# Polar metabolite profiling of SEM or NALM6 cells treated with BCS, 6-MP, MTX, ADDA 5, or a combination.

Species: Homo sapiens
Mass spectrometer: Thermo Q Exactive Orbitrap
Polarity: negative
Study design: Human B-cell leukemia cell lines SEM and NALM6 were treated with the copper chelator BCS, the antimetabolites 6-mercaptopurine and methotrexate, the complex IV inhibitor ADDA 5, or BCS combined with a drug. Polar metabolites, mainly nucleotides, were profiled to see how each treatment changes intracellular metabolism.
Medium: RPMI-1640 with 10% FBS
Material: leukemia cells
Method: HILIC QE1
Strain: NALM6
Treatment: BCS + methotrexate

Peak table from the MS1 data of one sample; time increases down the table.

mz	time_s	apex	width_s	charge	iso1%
306.036	376	2.8e6	3	-	-
364.053	376	2.4e6	18	-	-
406.044	376	2.4e6	4	-	-
461.076	376	2.3e6	8	-	-
291.975	376	2.3e6	11	1	11
230.067	376	2.2e6	17	-	-
381.080	376	1.9e6	16	-	-
229.977	376	1.8e6	3	-	-
375.075	376	1.7e6	3	-	-
320.044	376	1.6e6	3	-	-
323.043	376	1.6e6	3	-	-
410.961	376	1.5e6	3	-	-
247.046	376	1.4e6	11	-	-
492.068	376	1.2e6	3	-	-
397.042	376	1.0e6	5	1	6
229.036	376	8.2e5	16	-	-
563.107	376	7.0e5	8	-	-
184.979	376	6.7e5	37	-	-
233.048	376	6.7e5	3	-	-
300.019	376	6.5e5	6	-	-
405.048	376	6.4e5	3	-	-
401.057	376	6.3e5	16	-	-
460.079	376	6.0e5	8	-	-
286.057	376	5.9e5	8	-	-
419.066	376	5.7e5	3	-	-
474.088	376	5.7e5	3	1	50
374.079	376	5.0e5	3	-	-
190.027	376	4.8e5	6	-	-
353.993	376	4.5e5	6	-	-
342.045	376	4.2e5	7	-	-
131.018	377	2.8e6	8	-	-
151.061	377	6.2e5	11	-	-
131.035	377	4.9e5	22	-	-
130.022	379	1.4e6	6	-	-
100.041	379	1.2e6	37	-	-
192.040	379	7.8e5	21	-	-
152.059	379	7.0e5	14	-	-
216.015	379	5.8e5	16	-	-
212.075	379	5.7e5	38	-	-
111.020	379	4.6e5	22	-	-
327.048	380	2.5e6	16	1	23
255.063	380	1.1e6	18	-	-
229.987	380	5.2e6	3	-	-
275.980	380	2.1e6	3	-	-
273.977	380	1.9e6	3	-	-
155.000	380	1.6e6	8	-	-
303.975	380	1.4e6	3	-	-
231.990	380	1.1e6	3	-	-
222.062	380	1.0e6	5	-	-
330.047	380	9.4e5	3	-	-
248.078	380	9.0e5	8	-	-
625.950	380	8.4e5	4	-	-
321.066	380	7.8e5	15	-	-
319.079	380	7.6e5	19	-	-
404.066	380	7.6e5	4	-	-
290.100	380	7.6e5	4	-	-
183.041	380	7.6e5	21	-	-
261.982	380	7.1e5	4	-	-
350.073	380	7.0e5	14	-	-
187.073	380	6.5e5	16	-	-
245.982	380	6.5e5	4	-	-
351.980	380	6.1e5	3	-	-
115.040	380	5.7e5	8	-	-
277.944	380	5.5e5	5	-	-
243.062	380	4.7e5	14	-	-
419.036	380	4.4e5	16	-	-
320.063	384	4.3e6	18	-	-
257.031	384	2.5e6	13	-	-
126.020	384	1.3e6	66	-	-
177.031	384	5.2e5	11	-	-
121.030	384	4.3e5	18	-	-
154.015	385	7.0e6	51	1	9
138.020	385	5.2e6	19	-	-
167.005	385	2.9e6	22	-	-
86.025	385	2.3e6	22	-	-
291.084	385	1.8e6	5	1	15
151.997	385	1.6e6	6	-	-
330.047	385	1.1e6	10	-	-
123.015	385	1.1e6	34	-	-
403.556	385	1.1e6	13	-	-
346.079	385	1.0e6	11	1	5
82.030	385	1.0e6	30	-	-
183.013	385	6.8e5	24	-	-
81.046	385	6.1e5	21	-	-
163.077	385	5.7e5	24	-	-
137.025	385	5.5e5	11	-	-
182.046	385	5.3e5	37	-	-
183.078	385	4.4e5	16	-	-
350.976	386	2.0e6	11	-	-
397.964	386	1.9e6	7	1	5
181.992	387	4.3e6	10	-	-
390.050	387	4.2e6	8	1	14
138.002	387	4.1e6	35	1	11
409.044	387	4.0e6	8	1	12
206.031	387	4.0e6	34	-	-
293.052	387	4.0e6	11	-	-
106.996	387	3.1e6	10	-	-
437.075	387	2.9e6	11	1	17
245.972	387	2.8e6	4	-	-
155.000	387	2.7e6	6	-	-
162.041	387	2.6e6	22	-	-
201.041	387	2.4e6	10	-	-
426.938	387	2.4e6	7	1	13
276.988	387	2.3e6	6	-	-
209.031	387	1.9e6	22	-	-
229.977	387	1.9e6	6	-	-
229.959	387	1.7e6	8	-	-
159.030	387	1.6e6	10	-	-
118.015	387	1.5e6	34	-	-
455.041	387	1.5e6	8	-	-
215.020	387	1.4e6	26	-	-
549.988	387	1.4e6	10	1	18
334.059	387	1.4e6	5	-	-
189.052	387	1.4e6	22	-	-
123.057	387	1.4e6	19	-	-
389.054	387	1.3e6	8	-	-
277.057	387	1.2e6	7	-	-
245.031	387	1.2e6	11	-	-
142.023	387	1.1e6	6	-	-
492.083	387	1.1e6	5	-	-
402.992	387	1.1e6	11	1	27
168.013	387	1.1e6	42	-	-
408.048	387	1.1e6	12	-	-
305.052	387	1.0e6	8	-	-
219.051	387	1.0e6	10	-	-
373.023	387	9.9e5	4	-	-
408.060	387	9.6e5	8	-	-
394.993	387	9.4e5	6	-	-
263.041	387	9.3e5	6	-	-
304.049	387	9.3e5	8	-	-
449.075	387	8.6e5	5	-	-
161.046	387	8.4e5	8	-	-
421.045	387	8.4e5	6	-	-
232.055	387	8.3e5	5	-	-
511.076	387	7.8e5	8	-	-
198.005	387	7.7e5	11	-	-
127.040	387	7.7e5	8	-	-
377.074	387	7.7e5	6	-	-
248.046	387	7.6e5	5	-	-
233.048	387	7.6e5	3	-	-
157.014	387	7.6e5	21	-	-
263.023	387	7.5e5	8	-	-
242.177	387	7.2e5	5	-	-
294.994	387	7.2e5	4	-	-
458.903	387	7.0e5	8	-	-
319.048	387	6.9e5	6	-	-
291.009	387	6.9e5	11	-	-
164.039	387	6.7e5	14	-	-
333.063	387	6.7e5	4	-	-
422.005	387	6.7e5	6	-	-
689.025	387	6.6e5	7	-	-
144.030	387	6.6e5	50	-	-
265.057	387	6.6e5	8	-	-
362.055	387	6.5e5	10	-	-
318.083	387	6.2e5	18	-	-
158.046	387	6.2e5	34	-	-
347.043	387	6.1e5	6	-	-
361.023	387	5.9e5	4	-	-
203.056	387	5.9e5	6	-	-
263.078	387	5.8e5	3	-	-
338.975	387	5.8e5	5	-	-
76.970	387	5.7e5	14	-	-
245.078	387	5.6e5	8	-	-
200.057	387	5.5e5	10	-	-
436.079	387	5.5e5	14	-	-
395.064	387	5.5e5	10	-	-
353.993	387	5.4e5	3	-	-
349.058	387	5.3e5	5	-	-
311.089	387	5.3e5	9	-	-
297.883	387	5.3e5	4	-	-
406.994	387	5.3e5	5	-	-
331.049	387	5.2e5	8	-	-
375.058	387	4.8e5	8	-	-
272.041	387	4.8e5	5	-	-
523.076	387	4.7e5	12	-	-
425.058	387	4.7e5	13	-	-
578.932	387	4.7e5	4	-	-
328.068	387	4.5e5	6	-	-
95.980	387	4.3e5	10	-	-
261.967	387	4.2e5	5	-	-
189.041	388	1.0e6	8	-	-
116.983	388	8.4e5	8	-	-
295.886	388	8.3e5	6	-	-
356.987	388	5.8e5	8	-	-
110.025	390	1.9e6	43	-	-
153.031	390	1.9e6	29	-	-
157.124	390	5.3e5	26	-	-
365.054	392	5.0e6	3	-	-
363.038	392	4.4e6	3	-	-
320.998	392	3.4e6	5	-	-
109.041	392	2.4e6	21	-	-
316.991	392	2.2e6	3	-	-
353.054	392	1.7e6	8	-	-
246.062	392	1.6e6	12	-	-
255.233	392	1.6e6	22	-	-
381.049	392	1.3e6	3	-	-
465.070	392	1.3e6	6	-	-
350.054	392	1.1e6	12	-	-
383.065	392	9.2e5	10	1	6
294.084	392	8.0e5	17	-	-
352.058	392	6.0e5	11	-	-
331.556	392	5.7e5	4	-	-
414.078	392	5.5e5	6	-	-
393.081	392	5.1e5	5	-	-
378.049	392	4.4e5	13	-	-
320.998	395	5.3e6	3	-	-
363.038	395	4.8e6	3	1	10
261.062	395	4.5e6	3	-	-
335.017	395	4.4e6	3	-	-
365.054	395	4.3e6	4	1	16
382.966	395	4.0e6	3	-	-
316.991	395	3.2e6	3	-	-
664.119	395	3.2e6	3	1	30
431.077	395	2.8e6	9	-	-
231.051	395	2.4e6	3	1	7
320.063	395	2.2e6	8	-	-
353.054	395	2.0e6	4	1	11
338.078	395	2.0e6	5	-	-
233.031	395	1.6e6	3	-	-
330.047	395	1.5e6	8	-	-
277.038	395	1.4e6	6	-	-
362.042	395	1.3e6	9	-	-
350.976	395	1.3e6	3	-	-
364.057	395	1.3e6	8	-	-
323.062	395	1.3e6	9	1	19
467.086	395	1.3e6	11	-	-
380.065	395	1.0e6	8	-	-
327.058	395	9.5e5	4	-	-
275.014	395	8.9e5	3	-	-
349.014	395	8.8e5	12	-	-
345.075	395	7.9e5	9	-	-
367.069	395	7.4e5	10	-	-
325.998	395	7.4e5	16	-	-
293.069	395	7.1e5	5	-	-
331.556	395	6.7e5	3	-	-
375.086	395	6.2e5	8	-	-
245.972	395	6.0e5	3	-	-
248.078	395	5.9e5	8	-	-
229.977	395	5.7e5	3	-	-
328.014	395	5.6e5	11	-	-
356.111	395	5.5e5	12	-	-
251.998	395	5.2e5	5	-	-
121.030	395	5.1e5	11	-	-
305.024	395	5.1e5	11	-	-
242.177	395	5.0e5	8	-	-
264.073	395	4.9e5	5	-	-
405.069	395	4.9e5	11	-	-
139.051	395	4.6e5	11	-	-
319.068	395	4.5e5	5	-	-
308.067	398	6.0e6	5	-	-
320.998	398	5.2e6	5	-	-
339.074	398	4.6e6	6	-	-
261.062	398	3.0e6	4	-	-
335.017	398	3.0e6	6	-	-
316.991	398	2.6e6	6	1	13
364.991	398	2.0e6	5	-	-
255.233	398	1.6e6	5	1	17
231.051	398	1.4e6	5	-	-
229.987	398	1.4e6	4	-	-
277.057	398	1.1e6	6	-	-
348.056	398	7.9e5	8	-	-
365.084	398	7.1e5	5	-	-
234.062	398	6.9e5	11	-	-
233.031	398	6.8e5	6	-	-
376.050	398	4.9e5	6	-	-
291.073	398	4.5e5	8	-	-
229.977	399	7.8e5	5	-	-
343.035	399	4.3e5	8	-	-
334.047	400	6.5e6	4	-	-
428.095	400	5.0e5	14	-	-
102.020	403	7.8e5	14	-	-
299.062	404	2.7e6	4	-	-
163.031	404	2.7e6	11	-	-
163.015	404	1.3e6	11	-	-
83.014	404	1.2e6	13	-	-
192.023	404	1.2e6	10	-	-
116.983	404	1.0e6	11	-	-
271.067	404	8.7e5	8	-	-
119.035	404	7.3e5	14	-	-
163.081	404	5.7e5	6	-	-
558.997	404	4.8e5	3	-	-
367.069	404	4.3e5	5	-	-
133.014	406	6.3e6	16	-	-
75.009	406	6.3e6	16	-	-
336.063	406	5.6e6	8	-	-
263.058	406	5.4e6	7	-	-
308.067	406	5.2e6	8	-	-
341.019	406	4.2e6	7	1	9
89.025	406	4.1e6	13	-	-
355.052	406	3.1e6	8	1	10
329.073	406	2.3e6	5	-	-
369.014	406	2.2e6	7	1	21
229.959	406	2.0e6	6	-	-
261.062	406	1.9e6	8	-	-
71.014	406	1.8e6	16	-	-
231.051	406	1.6e6	5	-	-
100.041	406	9.6e5	26	-	-
303.037	406	7.0e5	5	-	-
234.062	406	7.0e5	6	-	-
293.176	406	7.0e5	6	-	-
295.013	406	6.8e5	5	-	-
189.052	406	5.5e5	6	-	-
226.047	406	5.2e5	9	-	-
185.007	406	4.4e5	6	-	-
264.073	406	4.4e5	5	-	-
371.029	406	4.3e5	14	-	-
382.966	407	4.5e6	6	-	-
291.053	407	2.1e6	5	1	15
357.058	407	1.9e6	8	1	16
459.046	407	9.0e5	7	1	29
293.069	407	7.1e5	5	-	-
377.035	407	5.9e5	5	-	-
245.030	407	5.2e5	7	-	-
405.068	407	4.4e5	6	-	-
169.992	408	6.8e6	6	1	9
349.039	408	5.5e6	8	1	15
101.025	408	5.3e6	16	-	-
350.976	408	5.1e6	5	1	15
135.036	408	4.5e6	10	-	-
229.987	408	4.3e6	3	-	-
321.045	408	3.9e6	9	1	21
141.019	408	3.6e6	8	-	-
110.991	408	3.5e6	6	-	-
152.989	408	3.3e6	8	-	-
163.032	408	3.2e6	8	-	-
117.019	408	3.1e6	16	-	-
245.972	408	3.0e6	4	-	-
174.041	408	3.0e6	8	-	-
313.024	408	2.8e6	5	-	-
211.002	408	2.6e6	8	-	-
291.084	408	2.4e6	4	-	-
276.988	408	2.3e6	3	-	-
255.233	408	2.0e6	4	1	18
273.977	408	2.0e6	3	-	-
155.993	408	1.9e6	6	-	-
323.008	408	1.9e6	5	-	-
229.977	408	1.8e6	6	-	-
163.051	408	1.5e6	8	-	-
153.020	408	1.4e6	5	-	-
515.036	408	1.4e6	4	-	-
195.051	408	1.3e6	8	-	-
351.055	408	1.3e6	5	1	37
487.041	408	1.2e6	7	1	46
410.961	408	1.2e6	4	-	-
305.033	408	1.1e6	5	-	-
135.039	408	1.1e6	6	-	-
232.974	408	1.0e6	5	-	-
426.938	408	1.0e6	8	1	20
262.062	408	1.0e6	7	-	-
277.038	408	1.0e6	6	-	-
303.975	408	9.8e5	4	-	-
189.041	408	9.6e5	6	-	-
418.996	408	9.6e5	5	-	-
157.012	408	8.9e5	10	-	-
261.981	408	8.5e5	6	-	-
465.070	408	8.1e5	5	1	33
586.992	408	8.1e5	6	-	-
446.991	408	8.1e5	5	-	-
165.067	408	7.9e5	19	-	-
245.982	408	7.3e5	4	-	-
625.950	408	7.1e5	6	-	-
259.046	408	6.8e5	7	-	-
391.002	408	6.6e5	5	-	-
336.021	408	6.5e5	8	-	-
91.727	408	6.1e5	10	-	-
172.025	408	6.0e5	10	-	-
81.046	408	5.5e5	6	-	-
202.055	408	5.4e5	10	-	-
271.058	408	5.3e5	6	-	-
184.979	408	5.1e5	8	-	-
290.057	408	5.1e5	5	-	-
393.982	408	5.1e5	5	-	-
325.059	408	5.1e5	5	-	-
247.027	408	5.0e5	5	-	-
380.065	408	4.9e5	5	-	-
376.051	408	4.8e5	4	-	-
315.034	408	4.7e5	8	-	-
114.020	408	4.7e5	23	-	-
595.110	408	4.7e5	10	-	-
261.967	408	4.6e5	6	-	-
416.948	408	4.5e5	6	-	-
277.944	408	4.4e5	6	-	-
356.111	408	4.4e5	5	-	-
338.975	408	4.3e5	5	-	-
228.013	408	4.3e5	5	-	-
233.981	408	4.2e5	5	-	-
105.019	409	5.9e6	8	-	-
122.991	409	1.4e6	8	-	-
328.061	409	1.2e6	10	1	37
109.041	409	1.0e6	19	-	-
275.980	409	1.0e6	5	-	-
373.948	409	6.1e5	10	-	-
263.041	409	5.8e5	15	-	-
193.008	409	5.5e5	6	-	-
247.064	409	5.3e5	5	-	-
335.064	409	5.2e5	4	-	-
95.980	409	4.9e5	6	-	-
231.990	409	4.5e5	6	-	-
159.030	409	4.5e5	6	-	-
114.056	411	7.4e5	19	-	-
